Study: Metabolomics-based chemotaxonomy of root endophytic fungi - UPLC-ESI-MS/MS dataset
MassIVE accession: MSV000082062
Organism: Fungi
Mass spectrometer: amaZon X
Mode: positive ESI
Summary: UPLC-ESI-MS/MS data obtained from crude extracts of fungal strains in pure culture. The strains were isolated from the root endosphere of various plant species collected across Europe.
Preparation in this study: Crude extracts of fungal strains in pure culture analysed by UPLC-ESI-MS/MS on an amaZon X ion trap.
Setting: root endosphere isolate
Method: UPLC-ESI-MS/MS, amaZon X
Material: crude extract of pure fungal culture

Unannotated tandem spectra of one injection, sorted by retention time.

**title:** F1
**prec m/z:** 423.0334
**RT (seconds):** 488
# mz,INTENSITY
241.1110,13
267.1400,12
277.1049,15
281.1292,32
283.1604,21
309.1240,12
311.1768,15
323.1312,14
333.2152,17
335.1601,26
351.1697,19
353.1473,25
365.2290,18
393.2422,12
403.2150,85
404.1615,24
405.2287,100
406.2043,18

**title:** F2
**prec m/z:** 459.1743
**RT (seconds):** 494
# mz,INTENSITY
283.1728,6
299.1451,6
311.1118,5
313.1550,8
317.1075,4
335.1713,4
393.2551,5
403.1766,5
405.1768,5
411.2615,9
421.2423,41
422.2443,17
423.2435,25
424.3016,5
439.2451,100
440.2538,33
441.2390,68
442.1511,13

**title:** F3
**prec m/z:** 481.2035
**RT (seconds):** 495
# mz,INTENSITY
225.1155,3
340.1748,4
341.1576,3
349.1302,3
405.2103,3
406.1604,4
422.2147,11
423.2044,9
433.2025,3
435.2455,12
439.2994,4
455.0848,3
461.2417,12
462.2131,10
463.2196,100
464.2519,22
465.2647,15
467.0535,3

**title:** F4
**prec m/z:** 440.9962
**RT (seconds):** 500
# mz,INTENSITY
179.1540,14
231.0930,8
259.0812,10
261.1255,8
283.1351,16
299.1268,8
305.1990,8
369.1723,12
387.2546,11
393.2455,12
403.1783,17
405.2405,41
406.2607,8
411.2839,10
421.2699,99
422.3013,22
423.2380,100
424.1921,16

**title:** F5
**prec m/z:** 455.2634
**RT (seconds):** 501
# mz,INTENSITY
164.9864,6
229.0357,7
231.1222,6
241.0849,9
299.0860,8
355.1256,7
371.0720,8
379.2090,8
391.2558,10
401.2419,12
409.2212,57
410.2768,15
419.2150,37
425.2034,11
435.2231,27
436.1987,21
437.1971,100
438.1459,13

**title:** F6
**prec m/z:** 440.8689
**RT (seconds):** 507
# mz,INTENSITY
165.1526,14
231.1482,22
233.1223,6
241.0610,6
259.0754,27
265.1389,6
277.0479,8
279.0909,8
281.0952,6
293.1212,7
393.2517,14
395.2468,8
403.2292,12
405.2526,17
421.2515,52
422.2414,15
423.2337,100
424.2417,24

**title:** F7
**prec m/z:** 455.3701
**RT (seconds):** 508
# mz,INTENSITY
279.1404,7
295.1171,7
315.1156,7
337.2105,7
339.1730,8
391.1639,7
407.2610,8
409.2542,12
418.2066,6
419.1865,33
420.1802,10
421.2753,6
427.2503,8
435.2010,8
436.1877,12
437.2294,100
438.2162,32
439.2213,8

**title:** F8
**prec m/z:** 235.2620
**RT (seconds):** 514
# mz,INTENSITY
131.1645,22
141.0694,13
147.1157,37
151.0424,12
157.0793,47
159.1126,97
161.0953,21
165.1098,12
175.1013,63
176.0844,46
179.0562,15
185.0506,43
189.1061,100
191.1289,92
193.0839,26
203.1034,64
207.0895,27
217.0992,19

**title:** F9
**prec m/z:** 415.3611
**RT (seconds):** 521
# mz,INTENSITY
117.0564,4
119.1141,100
120.1058,10
127.0340,6
133.1032,20
145.0323,3
151.0401,5
187.0865,2
246.8500,2
247.0484,5
251.1718,2
259.0345,6
277.0683,9
279.0606,6
295.0081,31
296.0931,3
397.1744,19
398.2105,2

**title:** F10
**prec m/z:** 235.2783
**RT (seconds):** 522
# mz,INTENSITY
119.0945,28
131.1062,36
139.0100,26
147.1324,51
151.0384,19
157.1156,38
159.1149,97
165.0282,19
175.1114,81
176.1269,55
178.9826,16
185.0841,59
189.0896,100
191.1620,71
193.0791,30
203.0737,75
207.0905,35
217.0915,20

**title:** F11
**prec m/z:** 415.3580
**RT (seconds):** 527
# mz,INTENSITY
115.0469,4
117.0573,4
119.1021,100
120.0301,4
127.0416,9
133.0674,11
145.0279,3
151.0221,3
243.0532,3
247.0428,3
259.0490,4
277.1113,6
279.0569,3
295.0283,31
302.1295,3
377.2437,4
395.1961,6
397.1409,18

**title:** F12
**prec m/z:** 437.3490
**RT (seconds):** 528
# mz,INTENSITY
187.1000,19
253.1083,14
261.1442,30
262.0778,13
279.1325,48
280.1122,23
281.1325,27
305.1682,14
307.1353,12
389.1774,14
391.2985,12
399.2021,17
400.1557,13
402.2232,20
403.1926,13
417.2036,100
418.2080,59
419.1889,38

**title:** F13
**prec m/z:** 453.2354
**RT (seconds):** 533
# mz,INTENSITY
241.0703,19
243.0809,10
277.0458,18
279.1351,15
281.0792,19
299.0932,13
405.1675,14
406.2441,10
415.1930,11
417.1583,56
418.1562,21
423.2620,27
424.2477,19
433.2419,30
434.1790,24
435.1814,100
436.2266,28
437.1862,11

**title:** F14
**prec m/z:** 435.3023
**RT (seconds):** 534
# mz,INTENSITY
239.1323,11
251.0525,26
253.1047,22
261.0896,16
277.0828,35
278.0540,28
279.0755,46
280.0939,18
281.0883,21
287.1562,11
307.1502,18
318.2639,11
319.1744,13
389.1541,24
399.2179,13
416.2554,38
417.1826,100
418.2005,31

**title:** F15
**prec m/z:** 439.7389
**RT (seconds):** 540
# mz,INTENSITY
229.0876,19
231.0999,10
279.1495,5
281.2282,5
283.1805,9
285.1650,6
311.1436,7
353.1796,6
387.2224,5
391.1717,8
393.2175,10
394.2604,6
395.2776,6
403.2440,17
405.2567,19
421.2348,100
422.2681,26
423.2348,53

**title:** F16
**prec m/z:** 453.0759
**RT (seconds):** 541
# mz,INTENSITY
241.1119,7
281.1360,10
295.1105,7
297.0551,7
299.1356,8
335.1858,6
347.1692,6
361.1673,7
405.2576,11
407.2212,22
415.1152,6
417.2067,26
418.2163,8
423.2319,12
433.2035,40
434.2290,13
435.2205,100
436.2283,31

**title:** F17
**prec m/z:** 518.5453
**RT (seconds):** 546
# mz,INTENSITY
184.0361,100
185.0421,4
257.9698,1
499.3250,2
500.2859,90
501.2641,23
502.2706,2

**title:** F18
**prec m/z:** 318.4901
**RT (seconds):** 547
# mz,INTENSITY
151.1779,1
252.1136,1
252.3089,2
256.2318,1
264.2528,7
265.3345,6
270.2224,7
282.2563,52
283.2130,8
289.1468,1
300.2267,100
301.2111,17

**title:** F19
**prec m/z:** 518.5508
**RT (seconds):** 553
# mz,INTENSITY
184.0369,100
185.0040,3
393.1938,6
394.2650,5
411.2505,2
421.2946,5
422.3599,3
431.2798,3
439.1959,5
457.2687,3
473.2872,2
481.2778,4
487.3314,8
488.3395,2
499.2235,16
500.2929,74
501.2641,28
502.2377,4

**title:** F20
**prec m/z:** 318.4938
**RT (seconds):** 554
# mz,INTENSITY
106.0488,2
121.0198,2
135.0863,5
191.1311,1
211.2034,2
233.0431,2
235.1469,2
240.1782,1
252.3069,3
265.2905,8
270.3051,5
271.2170,2
281.1091,2
282.2677,63
283.2961,8
299.2676,2
300.2542,100
301.2360,16

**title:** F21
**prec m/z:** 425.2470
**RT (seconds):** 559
# mz,INTENSITY
171.0634,16
229.1287,11
264.2451,25
265.1214,15
281.1562,13
283.1571,19
319.1359,16
353.1201,11
378.2859,9
387.2481,13
389.2154,67
390.2256,19
395.2891,15
396.3017,73
405.2292,64
406.1889,21
407.2471,100
408.2962,49

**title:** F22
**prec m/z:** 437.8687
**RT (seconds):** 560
# mz,INTENSITY
229.1768,11
265.0869,10
267.1713,8
269.0809,12
277.0783,11
281.1011,10
283.1907,9
295.1296,9
313.0973,14
323.1747,11
325.1218,9
351.2635,12
393.2811,28
401.2411,13
403.2312,18
419.2245,51
420.2221,20
421.2421,100

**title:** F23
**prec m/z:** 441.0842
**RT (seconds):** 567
# mz,INTENSITY
279.1644,6
281.1122,7
313.1360,6
353.1981,7
363.1916,7
381.2461,6
393.2051,13
395.2759,19
396.2641,7
403.2397,6
404.2237,7
405.2514,30
406.2254,9
411.2616,16
421.2265,55
422.2639,20
423.2554,100
424.2533,26

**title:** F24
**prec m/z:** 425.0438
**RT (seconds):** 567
# mz,INTENSITY
227.1364,26
243.1119,39
267.1556,15
281.1302,20
283.1327,28
285.1965,16
325.1349,17
335.1472,18
337.1949,15
377.2014,17
379.2241,17
387.1693,18
389.2326,41
393.1866,22
405.2262,95
406.2644,30
407.2371,100
408.2163,26

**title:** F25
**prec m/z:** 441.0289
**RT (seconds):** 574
# mz,INTENSITY
229.1736,9
243.1256,8
245.1574,48
246.1309,7
257.1594,9
259.1339,7
281.1110,11
297.1367,11
299.1517,10
353.2137,13
393.2325,7
403.2093,13
405.2482,24
411.2409,8
421.2791,100
422.3271,40
423.2358,63
424.2626,17

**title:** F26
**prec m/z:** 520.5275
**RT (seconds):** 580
# mz,INTENSITY
184.0711,92
185.0261,5
432.1517,2
502.2803,100
503.2937,27
504.3203,4

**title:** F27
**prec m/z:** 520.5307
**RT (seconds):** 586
# mz,INTENSITY
184.0635,100
185.0196,4
374.2717,1
416.1613,1
431.3537,3
432.2113,6
433.2447,1
460.2699,2
500.2410,1
501.2692,2
502.3112,85
503.3084,22
504.3397,4

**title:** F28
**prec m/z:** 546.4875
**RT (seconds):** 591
# mz,INTENSITY
198.0925,14
212.0771,6
216.1847,5
272.1653,11
273.0950,4
274.0497,4
282.2757,5
290.1805,100
291.1425,15
300.2192,10
402.1540,4
457.2002,4
486.1652,4
510.4048,8
520.2971,5
527.2653,17
528.3883,43
529.3683,20

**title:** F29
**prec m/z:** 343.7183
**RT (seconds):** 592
# mz,INTENSITY
155.1649,10
156.0850,7
200.0844,5
202.2074,13
215.0531,6
265.2401,6
266.2405,10
281.9917,6
282.2907,33
283.2355,9
296.0843,10
297.1469,5
300.3058,100
300.7310,6
308.3502,10
312.9907,9
326.3507,38
331.8176,8

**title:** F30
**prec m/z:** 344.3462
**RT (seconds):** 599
# mz,INTENSITY
120.1291,89
155.1540,10
184.1314,9
187.1771,12
240.1557,18
245.0660,11
268.3087,11
282.2275,10
297.2524,10
299.0535,9
300.3397,100
307.1780,13
310.2761,11
324.1691,20
326.2801,31
332.0538,11
333.0422,36
342.2471,22

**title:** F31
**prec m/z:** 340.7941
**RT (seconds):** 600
# mz,INTENSITY
155.1325,100
156.1659,7
186.1988,91
200.1183,4
227.0328,5
229.0852,6
231.0410,10
263.0708,4
278.0907,4
279.1302,7
283.2502,5
295.1052,4
296.3021,16
296.9960,4
303.1609,5
305.1415,6
321.1918,21
323.1073,22

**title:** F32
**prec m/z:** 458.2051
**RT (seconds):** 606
# mz,INTENSITY
202.1199,9
287.1188,5
297.1742,8
315.1061,6
345.1709,8
353.1112,5
397.2440,6
403.2906,7
411.2846,9
420.2172,6
421.2204,27
422.3087,10
423.2441,22
426.3421,7
438.2412,19
439.2010,100
440.2846,56
441.2229,59

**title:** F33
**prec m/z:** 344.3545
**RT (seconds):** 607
# mz,INTENSITY
100.0248,11
102.1282,34
103.0844,6
120.1205,98
121.1435,6
186.2216,23
187.1829,7
243.2322,13
244.9590,5
251.1468,5
268.3127,5
283.2746,10
297.0484,4
300.3044,100
315.1643,7
325.2679,9
326.2620,46
327.0529,10

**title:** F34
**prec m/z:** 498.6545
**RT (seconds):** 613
# mz,INTENSITY
236.0972,10
237.2073,1
480.3376,100
481.3423,32
482.2820,5

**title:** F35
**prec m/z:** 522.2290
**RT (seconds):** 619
# mz,INTENSITY
184.0490,100
184.9155,3
185.0520,1
417.2451,6
418.3065,5
433.2805,45
434.2240,11
461.2366,3
504.3211,89
505.3102,19
505.5163,3
506.4191,2

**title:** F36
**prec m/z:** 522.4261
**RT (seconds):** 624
# mz,INTENSITY
184.0595,100
185.0711,4
319.0529,2
379.1674,3
417.3141,2
418.3089,4
433.2542,5
434.2795,22
435.2972,5
461.3283,2
462.3217,4
476.3440,2
502.3380,3
503.1579,2
504.3078,95
505.3838,21
506.3545,9
513.0687,2

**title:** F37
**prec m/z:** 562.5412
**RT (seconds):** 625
# mz,INTENSITY
184.0683,100
185.0474,9
265.1693,10
337.2275,7
382.2183,7
405.2737,7
409.2820,7
410.3320,17
444.2361,7
501.2438,9
503.1573,7
517.1102,8
527.2292,8
543.2421,64
544.2749,48
545.2408,31
545.3894,8
546.2870,22

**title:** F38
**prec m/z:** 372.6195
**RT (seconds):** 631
# mz,INTENSITY
116.1452,85
117.1067,11
265.2343,4
266.2329,4
268.3029,2
270.2596,2
282.2551,50
283.3218,8
284.2090,3
300.2175,100
301.2673,14
302.3058,2
336.2960,9
353.2094,3
354.3470,42
355.0264,4
355.3132,7
356.2159,5

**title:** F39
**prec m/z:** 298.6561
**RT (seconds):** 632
# mz,INTENSITY
143.0224,4
155.0831,4
165.1469,24
178.9594,10
180.8945,3
186.1493,12
191.0839,8
196.9110,8
218.9898,10
221.0848,5
222.9596,12
239.1445,30
241.0826,11
273.9905,10
279.2364,100
279.9451,10
280.1458,8
280.9402,4

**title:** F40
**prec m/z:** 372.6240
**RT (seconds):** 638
# mz,INTENSITY
116.1508,44
203.1390,9
247.1558,6
265.2430,7
282.0766,7
283.2127,100
284.2270,14
300.1948,39
310.3110,20
311.3196,9
313.2850,19
314.2830,6
326.1589,7
335.2228,15
336.2730,15
353.3004,35
354.2422,35
355.1127,13

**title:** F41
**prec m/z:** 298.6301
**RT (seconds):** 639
# mz,INTENSITY
127.0218,2
156.1469,13
183.2122,6
186.0202,2
215.0313,2
239.1782,3
245.1152,2
268.3087,100
270.2812,66
271.3085,26
279.1461,11
280.2686,11
280.8968,2
281.1805,4
282.0844,7
283.2431,5
286.9597,3
296.2093,5

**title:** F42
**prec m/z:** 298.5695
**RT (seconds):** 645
# mz,INTENSITY
210.1468,38
233.0706,24
261.1360,1
279.2945,100
280.2405,31

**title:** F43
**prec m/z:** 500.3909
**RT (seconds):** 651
# mz,INTENSITY
236.1311,11
237.1514,1
482.3695,100
483.3495,30
484.3716,6

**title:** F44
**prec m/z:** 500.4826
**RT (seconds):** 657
# mz,INTENSITY
236.0988,13
243.9929,2
291.2201,3
359.2596,2
377.2516,2
382.3343,1
409.3178,2
419.1972,17
420.1570,3
421.2387,8
422.3149,2
469.1929,1
481.2992,8
482.3279,100
483.3688,38
484.2987,5
485.3383,5
488.9592,1

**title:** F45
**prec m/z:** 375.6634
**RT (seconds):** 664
# mz,INTENSITY
157.1302,19
195.0964,16
207.1670,8
209.1046,14
211.1183,17
223.0725,31
234.0717,6
236.1972,7
249.1228,100
250.1248,35
251.1719,93
252.1393,8
263.1028,11
277.1764,17
283.2504,7
291.2611,11
293.1083,7
305.1497,12

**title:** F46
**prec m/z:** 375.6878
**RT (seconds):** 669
# mz,INTENSITY
169.0658,5
183.0344,6
195.0989,6
197.1342,10
209.1192,11
211.1519,8
223.1157,21
235.1304,6
249.0984,100
250.1197,18
251.1261,45
277.2161,18
278.0878,6
279.1689,7
291.1735,15
305.0268,5
305.2103,14
356.1315,5

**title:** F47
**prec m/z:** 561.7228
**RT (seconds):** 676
# mz,INTENSITY
234.0596,30
261.9906,45
308.1120,26
364.1781,21
385.2725,30
393.1629,41
461.3656,26
467.5219,26
473.2718,27
489.2722,46
510.3655,51
514.1785,54
517.4204,41
528.3354,39
542.1266,49
543.2971,100
544.1852,23
545.2393,38

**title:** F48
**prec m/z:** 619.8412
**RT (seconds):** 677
# mz,INTENSITY
299.0129,7
455.2475,5
481.2462,3
499.3086,100
500.3835,22
517.0222,4
539.2786,19
557.4225,4
560.9281,3
575.0576,6
575.3482,4
582.1970,5
584.2774,22
585.3219,12
600.3044,7
601.2484,5
602.2556,27
603.2905,29

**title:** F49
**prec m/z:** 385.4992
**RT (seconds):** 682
# mz,INTENSITY
209.0538,21
230.8657,27
233.1144,11
244.1770,10
270.1780,52
275.0839,18
283.3223,2
297.1153,27
310.2126,100
313.6781,58
328.7406,14
338.9580,17
340.3965,19
349.1470,39
364.7792,11
367.3015,13
368.2411,20

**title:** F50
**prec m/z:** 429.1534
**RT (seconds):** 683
# mz,INTENSITY
206.1468,7
239.1062,7
248.9906,7
267.1410,9
268.3369,5
285.0822,7
303.1934,23
304.0379,9
311.3024,100
339.1978,8
391.2325,11
393.2329,7
394.2570,5
409.2431,52
410.3143,19
411.2359,31
412.2308,23
420.2094,5

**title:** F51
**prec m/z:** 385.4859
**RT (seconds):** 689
# mz,INTENSITY
128.0885,34
175.0531,30
227.1157,30
239.1467,31
251.1781,50
265.0399,46
317.2407,42
323.1775,35
324.3559,99
325.1856,44
336.1782,51
349.2407,31
355.6798,50
356.2097,50
366.2447,72
367.3103,100
376.3347,49
383.0856,38

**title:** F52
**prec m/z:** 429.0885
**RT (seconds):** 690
# mz,INTENSITY
146.1184,8
174.0665,33
285.1650,10
301.1672,12
303.1805,26
304.1494,7
309.2628,7
311.3017,59
312.2312,9
368.2770,8
381.2598,9
391.2689,13
394.3082,8
402.3626,10
409.2404,100
410.2477,37
411.2316,40
412.2524,32

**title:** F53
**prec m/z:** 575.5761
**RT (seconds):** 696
# mz,INTENSITY
393.2032,47
402.8682,37
455.2180,94
485.1892,47
487.3626,45
489.0772,33
491.0231,32
495.0802,84
495.3958,46
518.1711,35
531.2222,41
532.2314,45
535.1168,37
556.3032,70
557.0555,47
557.3517,90
558.2668,100
559.3287,43

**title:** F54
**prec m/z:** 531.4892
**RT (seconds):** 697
# mz,INTENSITY
232.1106,2
254.9664,2
273.0822,8
313.1823,3
433.1923,5
439.1847,3
440.2589,3
470.3057,2
487.3680,2
497.2628,4
503.0862,2
504.2610,2
511.3287,100
512.3175,63
513.3578,13
514.3179,5
515.2839,2
523.5534,2

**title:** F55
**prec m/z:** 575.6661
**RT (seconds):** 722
# mz,INTENSITY
298.1367,34
371.3031,28
375.3030,28
393.1053,25
395.3029,25
411.1789,26
433.8656,25
450.3657,23
452.0769,29
474.3034,32
483.2095,36
513.0837,29
542.7725,27
545.3499,27
556.3087,100
557.3011,49
557.4589,35
559.2416,88

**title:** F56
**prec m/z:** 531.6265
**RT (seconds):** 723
# mz,INTENSITY
268.9908,100
309.0843,33
331.1336,51
349.1409,41
350.1156,42
390.2723,62
438.0566,52
452.2995,30
469.1616,48
470.2497,32
473.2656,36
474.1470,47
487.5582,31
496.3670,32
498.2304,33
512.3981,80
513.3010,44
515.3257,37

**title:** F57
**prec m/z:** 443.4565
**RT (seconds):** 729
# mz,INTENSITY
186.1879,18
255.1341,9
271.1803,15
283.1480,9
299.0958,23
300.0877,10
301.0635,10
315.2334,10
397.2559,14
405.2331,25
406.2216,15
407.2642,15
409.2676,10
423.2675,100
424.2766,36
425.2878,68
426.2672,19
427.2585,11

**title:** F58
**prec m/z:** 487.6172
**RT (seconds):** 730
# mz,INTENSITY
212.0691,19
275.1151,17
367.2395,21
409.1834,18
410.2715,23
425.2959,45
426.3376,60
427.2875,41
438.2508,18
440.3029,18
441.1324,23
442.2131,32
443.2908,23
455.1698,21
468.2754,100
469.2451,77
470.3315,79
471.2339,28

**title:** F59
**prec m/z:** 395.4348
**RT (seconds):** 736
# mz,INTENSITY
241.0851,9
251.1304,32
253.1621,12
269.1871,38
270.1412,8
271.2033,16
283.1654,9
293.2101,36
294.1906,14
297.1348,8
307.1710,15
311.2254,89
312.1923,19
325.2529,23
335.2454,8
337.3315,8
377.2841,100
378.2769,21

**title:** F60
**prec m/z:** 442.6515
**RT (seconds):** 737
# mz,INTENSITY
185.1125,3
186.1613,100
187.1694,6
282.2738,11
283.3126,2
300.2175,27
301.2601,7
303.7093,2
315.1658,3
317.1367,3
397.2517,2
407.2642,4
408.2155,2
409.3821,3
423.3159,10
424.3430,15
425.2398,20
426.3669,3

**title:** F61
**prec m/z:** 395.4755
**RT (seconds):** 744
# mz,INTENSITY
209.1793,7
241.0981,14
251.1729,23
252.0307,6
253.1489,12
269.1782,38
270.1153,6
271.1347,15
283.2249,13
293.1791,40
294.1712,7
307.2540,18
311.1929,100
312.2035,7
325.2263,18
376.2423,8
377.3139,86
378.2483,21

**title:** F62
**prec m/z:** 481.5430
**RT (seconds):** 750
# mz,INTENSITY
286.2719,1
355.2132,100
356.1688,29
357.1813,5
367.0539,1
405.1780,2
409.8331,1
423.3656,1
453.3089,21
463.1670,2
464.2327,2
465.3096,5
466.2264,1

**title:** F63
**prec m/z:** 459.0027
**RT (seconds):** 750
# mz,INTENSITY
191.1953,4
200.1782,15
201.2223,23
301.3060,7
315.1816,100
316.1680,12
331.1692,4
333.1956,45
377.1508,4
382.2845,5
400.2917,7
421.2458,17
422.3447,5
423.2458,14
425.3341,4
439.2749,19
440.2914,20
441.2433,17

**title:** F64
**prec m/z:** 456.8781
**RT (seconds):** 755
# mz,INTENSITY
186.1212,1
200.1965,100
201.1599,11
282.3336,9
283.2288,2
300.2480,24
301.2142,5
313.1735,2
314.2892,1
315.1508,3
420.3036,1
421.2546,2
427.3203,1
437.2131,2
438.4649,13
439.4319,4
440.2729,2

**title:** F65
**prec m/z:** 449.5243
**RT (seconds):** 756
# mz,INTENSITY
240.1470,30
297.1469,31
321.1146,35
323.1468,37
348.1209,36
365.0769,42
389.1854,34
395.2099,55
404.6790,61
405.2030,36
413.2051,31
429.4294,43
430.3340,32
431.1408,32
431.3640,50
432.1694,100
432.8049,48
433.2045,36

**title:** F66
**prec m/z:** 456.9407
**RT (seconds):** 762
# mz,INTENSITY
200.1673,29
201.0719,5
204.9300,4
245.0693,19
247.0924,36
297.1233,15
298.0905,5
300.2838,10
333.1919,5
337.1369,5
351.1241,4
355.1807,7
421.1996,87
422.2412,26
437.2661,9
438.3857,14
439.2433,100
440.2229,22

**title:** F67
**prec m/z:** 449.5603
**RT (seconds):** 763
# mz,INTENSITY
236.9897,7
259.0495,9
263.1916,12
286.0843,6
312.3499,19
351.0829,11
369.2814,100
370.2531,43
403.1532,9
405.1885,6
413.1369,12
415.2239,8
416.4651,6
430.2133,96
431.1619,39
431.3421,9
432.2408,26
433.2898,9

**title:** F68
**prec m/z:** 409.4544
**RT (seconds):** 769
# mz,INTENSITY
161.1185,18
171.1035,20
187.0914,27
211.1021,19
227.1145,17
229.1268,100
267.0856,32
283.1918,35
285.1176,36
307.1490,24
321.1775,22
325.2143,20
339.1808,60
351.2663,22
381.3163,50
391.2202,85
392.2380,32
393.2834,19

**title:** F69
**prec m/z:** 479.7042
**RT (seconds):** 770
# mz,INTENSITY
355.1544,17
371.2066,7
373.1556,16
373.6750,10
401.2109,14
415.2471,28
416.2724,10
417.2534,10
433.2576,25
434.3183,25
435.3655,16
443.2486,16
451.3556,10
459.2418,7
460.3290,9
461.2339,100
462.2536,26
463.2566,35

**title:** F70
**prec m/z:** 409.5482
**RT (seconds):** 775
# mz,INTENSITY
201.1152,10
209.1152,18
223.1005,15
227.0733,12
249.1440,17
265.1156,12
267.1533,60
268.1719,15
283.1581,26
284.1514,100
285.1392,75
286.1398,13
307.2082,17
351.2404,11
365.2386,26
366.2242,13
391.2538,67
392.2737,16

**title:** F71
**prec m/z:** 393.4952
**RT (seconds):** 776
# mz,INTENSITY
199.0712,13
213.1096,14
239.1270,10
251.1201,23
265.1667,10
267.1579,45
268.1686,100
269.1362,57
270.1683,12
283.2018,11
291.1724,18
292.2073,10
309.1696,74
310.2091,23
311.1705,13
323.1967,34
335.2480,27
375.2520,59

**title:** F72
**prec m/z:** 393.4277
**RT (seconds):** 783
# mz,INTENSITY
173.0936,17
185.0446,14
195.1039,14
225.0981,16
226.1083,16
251.0495,15
253.0121,22
267.1021,66
268.1177,100
269.1503,57
281.1590,23
309.2004,89
323.2272,39
335.2271,64
351.2467,27
375.2595,88
376.2665,26
377.2949,14

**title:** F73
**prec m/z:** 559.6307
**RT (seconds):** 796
# mz,INTENSITY
195.0841,2
207.1471,4
221.0281,3
238.9969,5
265.0375,6
349.1785,2
395.2575,2
439.3512,100
440.3369,45
441.2249,2
455.1749,4
479.2687,19
480.2969,6
482.0841,2
522.6157,3
525.3291,3
541.2721,3
543.3996,4

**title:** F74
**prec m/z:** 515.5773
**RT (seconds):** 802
# mz,INTENSITY
256.1953,13
257.2532,14
284.2361,19
315.2054,18
395.2727,100
396.2340,18
433.1428,11
435.3196,87
448.2276,13
449.2664,14
457.3461,11
471.3021,16
473.2942,14
496.3229,16
497.2522,41
498.2654,16
499.1366,13
507.1202,21
